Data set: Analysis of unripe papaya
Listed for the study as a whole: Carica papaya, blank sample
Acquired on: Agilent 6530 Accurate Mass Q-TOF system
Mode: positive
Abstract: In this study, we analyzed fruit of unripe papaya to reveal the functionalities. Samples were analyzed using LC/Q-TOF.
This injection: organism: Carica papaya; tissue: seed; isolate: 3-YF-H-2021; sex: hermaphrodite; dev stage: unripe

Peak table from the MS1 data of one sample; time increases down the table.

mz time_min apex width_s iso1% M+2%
224.046 1.77 1.8e3 1 - -
243.095 1.77 1.6e3 2 - -
123.077 1.77 1.6e3 4 - -
319.148 1.77 3.2e3 2 - -
246.096 1.77 2.6e3 4 - -
116.070 1.77 2.4e3 5 - -
304.149 1.78 3.3e3 3 28 -
324.129 1.78 2.6e3 3 - -
215.089 1.78 2.3e3 4 - -
144.063 1.78 2.1e3 4 - -
248.059 1.78 1.6e3 1 - -
162.176 1.78 1.3e3 2 - -
338.180 1.79 3.0e3 3 - -
319.151 1.79 2.8e3 2 - -
351.211 1.79 2.0e3 6 - -
163.078 1.79 2.0e3 5 - -
181.087 1.79 1.6e3 4 - -
243.093 1.79 1.2e3 1 - -
347.119 1.79 3.9e3 2 - -
236.904 1.79 3.1e3 3 - -
373.028 1.79 1.5e3 2 - -
385.075 1.79 1.7e3 2 - -
448.967 1.79 1.5e3 2 - -
202.028 1.79 1.5e3 3 - -
196.044 1.79 1.2e3 4 - -
356.083 1.80 2.4e3 3 - -
306.981 1.80 1.4e3 2 - -
194.031 1.80 3.8e3 4 - -
390.944 1.80 2.4e3 2 - -
306.984 1.80 1.5e3 2 - -
253.028 1.81 2.3e3 4 - -
394.040 1.81 1.4e3 3 - -
410.984 1.81 1.4e3 3 - -
311.074 1.81 1.3e3 4 - -
558.865 1.81 1.3e3 2 - -
404.825 1.81 2.8e3 4 23 41
336.840 1.81 2.4e3 4 - -
502.911 1.81 2.1e3 3 - -
352.814 1.81 2.0e3 4 - -
572.749 1.81 2.0e3 3 - -
588.870 1.81 1.6e3 3 - -
357.245 1.81 1.5e3 7 - -
740.668 1.81 1.3e3 3 - -
488.786 1.82 3.5e3 3 21 64
586.875 1.82 2.2e3 3 - -
656.710 1.82 1.8e3 3 - -
483.871 1.82 1.5e3 3 - -
642.823 1.82 1.5e3 2 - -
315.947 1.82 3.4e3 3 - -
670.835 1.82 2.2e3 3 - -
399.909 1.82 2.2e3 3 - -
413.081 1.82 1.6e3 5 - -
510.781 1.82 1.4e3 3 - -
233.985 1.82 1.4e3 3 - -
658.704 1.82 1.3e3 3 - -
334.990 1.82 3.7e3 4 - -
651.792 1.82 1.7e3 3 - -
336.967 1.82 1.3e3 2 - -
483.867 1.82 1.2e3 3 - -
962.534 1.83 3.6e3 2 33 -
276.870 1.83 2.9e3 3 - -
444.793 1.83 2.8e3 2 - -
696.673 1.83 2.5e3 3 - -
418.046 1.83 2.3e3 4 - -
946.568 1.83 2.2e3 2 - -
464.053 1.83 2.1e3 5 - -
714.647 1.83 1.7e3 3 - -
360.827 1.83 1.6e3 3 - -
948.565 1.83 1.5e3 2 - -
1030.527 1.83 1.3e3 3 - -
1130.456 1.83 1.3e3 2 99 -
462.764 1.83 3.6e3 3 - -
694.675 1.83 3.3e3 3 - -
190.910 1.83 2.9e3 4 - -
778.639 1.83 2.7e3 3 - -
862.598 1.83 2.5e3 3 28 -
946.557 1.83 1.7e3 3 - -
210.880 1.83 1.3e3 3 - -
1005.522 1.83 1.3e3 1 - -
837.609 1.83 1.2e3 1 - -
1130.472 1.83 1.2e3 2 - -
1050.495 1.83 1.2e3 1 - -
444.789 1.84 3.5e3 3 - -
612.713 1.84 2.8e3 3 - -
1046.494 1.84 2.1e3 2 55 -
795.626 1.84 1.4e3 1 - -
375.125 1.84 2.7e3 6 - -
1032.531 1.84 1.5e3 2 - -
696.762 1.85 1.5e3 1 - -
612.798 1.85 3.7e3 2 - -
360.917 1.85 3.1e3 2 - -
528.835 1.85 3.1e3 2 - -
444.877 1.85 2.8e3 2 - -
632.771 1.85 2.4e3 2 - -
560.831 1.85 1.7e3 2 - -
474.870 1.86 3.6e3 2 - -
644.790 1.86 2.4e3 1 - -
276.956 1.86 2.0e3 1 - -
454.981 1.86 1.8e3 2 - -
349.880 1.86 1.2e3 1 - -
